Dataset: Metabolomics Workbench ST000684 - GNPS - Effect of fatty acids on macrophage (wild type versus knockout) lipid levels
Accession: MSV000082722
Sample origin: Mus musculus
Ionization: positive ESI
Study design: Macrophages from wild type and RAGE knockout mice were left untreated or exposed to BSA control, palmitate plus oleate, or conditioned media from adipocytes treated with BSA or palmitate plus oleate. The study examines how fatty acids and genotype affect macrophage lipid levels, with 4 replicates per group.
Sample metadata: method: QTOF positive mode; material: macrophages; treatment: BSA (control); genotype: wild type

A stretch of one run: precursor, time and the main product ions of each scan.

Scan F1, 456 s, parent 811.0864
184.073 46; 626.582 15; 627.590 34; 628.589 26; 670.597 8; 750.577 24; 751.577 40; 752.586 61; 776.600 17; 787.661 100

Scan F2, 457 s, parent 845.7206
184.073 18; 787.669 100; 845.716 17

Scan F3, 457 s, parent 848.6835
184.074 15; 421.359 3; 707.596 38; 789.585 2; 789.655 2; 790.633 100; 830.673 3

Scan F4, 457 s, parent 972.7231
264.269 12; 612.606 10; 630.618 84; 648.627 13; 792.672 3; 954.724 92; 972.733 100

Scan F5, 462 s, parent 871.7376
184.073 15; 813.685 100; 814.690 3; 871.733 24

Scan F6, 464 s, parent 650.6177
264.265 8; 266.248 11; 268.266 9; 284.257 9; 286.274 8; 535.469 6; 552.509 14; 614.585 33; 615.567 8; 632.606 100

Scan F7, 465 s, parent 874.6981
184.073 11; 733.620 2; 815.592 8; 815.692 3; 816.654 100

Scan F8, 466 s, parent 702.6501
59.063 6; 184.072 5; 313.274 2; 339.285 5; 364.260 3; 390.281 2; 561.531 2; 626.604 2; 685.518 4; 702.646 100

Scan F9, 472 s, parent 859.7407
184.072 14; 801.685 100; 859.734 20

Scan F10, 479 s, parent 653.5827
59.062 54; 268.262 15; 286.273 19; 287.277 15; 311.240 16; 385.270 12; 538.498 24; 635.619 100; 636.568 8; 636.601 8

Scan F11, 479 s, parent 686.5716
149.023 18; 167.034 4; 205.086 5; 279.158 16; 311.237 6; 341.306 44; 385.273 7; 391.285 52; 669.547 10; 686.579 100

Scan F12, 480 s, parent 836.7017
184.072 3; 264.269 11; 638.624 9; 651.532 100; 652.541 3; 653.603 9; 656.638 30; 674.650 5; 777.595 20; 818.683 78

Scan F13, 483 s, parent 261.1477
98.976 100; 98.986 23; 99.980 48; 140.007 42; 158.999 29; 159.032 17; 159.996 21; 160.036 13; 201.026 21; 201.059 47

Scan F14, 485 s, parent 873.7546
184.074 15; 815.700 100; 873.756 17

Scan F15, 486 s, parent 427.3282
162.946 21; 185.114 4; 222.019 8; 264.259 3; 264.274 5; 265.271 5; 295.201 4; 418.319 24; 418.825 8; 427.327 100

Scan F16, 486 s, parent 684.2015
147.063 1; 207.038 2; 221.084 4; 267.003 2; 281.051 3; 341.017 13; 355.068 8; 400.983 3; 429.085 18; 684.199 100

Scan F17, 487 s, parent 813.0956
184.074 100; 263.257 3; 627.537 10; 627.556 3; 628.537 43; 632.639 3; 650.639 4; 651.644 13; 795.652 5; 795.685 6

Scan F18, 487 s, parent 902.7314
184.073 12; 815.697 44; 844.677 100; 902.731 38

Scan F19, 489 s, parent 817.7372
125.000 4; 184.073 100; 185.076 44; 186.077 17; 799.694 13; 815.089 7

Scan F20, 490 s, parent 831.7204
184.072 11; 441.395 5; 442.396 7; 467.410 13; 468.413 20; 650.642 6; 651.647 38; 668.654 16; 669.655 100; 690.643 14

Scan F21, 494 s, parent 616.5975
250.251 8; 252.269 2; 264.268 22; 282.279 3; 313.273 5; 581.547 49; 586.592 1; 598.591 7; 599.555 2; 616.600 100

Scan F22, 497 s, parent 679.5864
399.118 2; 455.181 3; 511.244 16; 564.518 2; 567.300 7; 616.598 2; 623.363 9; 662.459 1; 663.454 5; 679.579 100

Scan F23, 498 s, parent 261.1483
98.976 100; 99.981 38; 139.999 30; 143.056 14; 159.038 41; 160.000 30; 160.039 28; 200.021 17; 201.026 17; 220.068 18

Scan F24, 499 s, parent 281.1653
121.029 4; 122.034 4; 123.031 3; 149.023 53; 150.026 74; 151.029 100; 205.086 4; 206.091 7; 207.092 17; 281.165 21

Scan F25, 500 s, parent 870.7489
59.063 16; 184.074 95; 264.269 12; 614.626 10; 632.635 43; 650.648 7; 794.689 100; 812.695 34; 867.941 9

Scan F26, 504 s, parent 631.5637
252.269 11; 253.271 7; 264.268 100; 265.272 79; 282.279 17; 283.283 13; 601.608 11; 613.611 48

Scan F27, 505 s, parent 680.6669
59.063 16; 264.269 2; 495.264 4; 551.331 4; 565.523 1; 604.604 6; 607.390 6; 622.612 2; 663.453 21; 680.666 100

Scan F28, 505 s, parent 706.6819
59.063 28; 184.072 1; 264.269 3; 605.609 1; 612.612 1; 630.620 13; 648.629 3; 704.428 2; 706.680 100

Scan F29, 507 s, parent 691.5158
184.072 9; 301.139 32; 413.266 100; 576.498 7; 605.601 5; 623.609 2; 656.584 3; 674.573 3; 674.636 3; 691.514 21

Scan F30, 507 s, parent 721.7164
59.064 5; 74.097 11; 264.269 15; 604.603 15; 606.545 16; 612.616 6; 630.620 48; 648.626 19; 661.504 9; 721.714 100
